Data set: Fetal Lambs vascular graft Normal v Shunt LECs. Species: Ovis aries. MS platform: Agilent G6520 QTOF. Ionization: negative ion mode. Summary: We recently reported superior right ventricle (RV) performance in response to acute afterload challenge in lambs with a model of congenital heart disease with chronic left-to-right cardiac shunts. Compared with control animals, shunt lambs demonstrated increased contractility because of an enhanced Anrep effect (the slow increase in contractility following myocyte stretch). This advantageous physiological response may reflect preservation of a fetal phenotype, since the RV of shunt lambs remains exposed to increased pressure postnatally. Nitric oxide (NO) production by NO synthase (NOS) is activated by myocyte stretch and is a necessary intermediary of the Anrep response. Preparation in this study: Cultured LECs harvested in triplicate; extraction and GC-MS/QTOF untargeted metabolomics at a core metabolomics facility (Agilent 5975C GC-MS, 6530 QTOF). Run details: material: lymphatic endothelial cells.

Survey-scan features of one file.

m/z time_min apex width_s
412.854 2.37 1.7e3 44
470.898 2.37 1.5e3 14
256.896 2.37 1.1e3 31
119.135 2.37 1.0e3 19
272.063 2.39 1.2e3 28
458.924 2.39 1.2e3 12
518.943 2.39 1.0e3 14
462.904 2.39 1.0e3 5
396.219 2.41 9.3e2 45
89.025 2.42 2.4e3 22
143.029 2.42 2.0e3 8
241.069 2.42 1.5e3 12
313.037 2.42 1.3e3 26
71.014 2.42 1.3e3 14
411.106 2.44 2.3e3 28
191.056 2.44 2.3e3 17
434.904 2.44 1.8e3 10
243.969 2.44 1.5e3 32
313.041 2.44 1.5e3 7
365.012 2.44 1.1e3 18
168.964 2.46 1.9e3 19
189.006 2.46 1.8e3 34
165.034 2.46 1.4e3 7
504.945 2.46 1.2e3 13
129.012 2.46 9.9e2 7
174.985 2.46 9.7e2 11
256.900 2.46 9.5e2 15
460.913 2.46 9.2e2 9
299.023 2.46 8.7e2 17
113.024 2.47 1.7e3 24
691.975 2.47 1.5e3 112
173.026 2.47 1.4e3 26
440.934 2.47 1.3e3 24
442.931 2.47 1.1e3 30
444.934 2.47 1.1e3 7
466.891 2.47 1.1e3 14
458.936 2.47 1.0e3 11
153.017 2.47 9.7e2 14
397.113 2.47 8.9e2 20
228.952 2.47 8.8e2 13
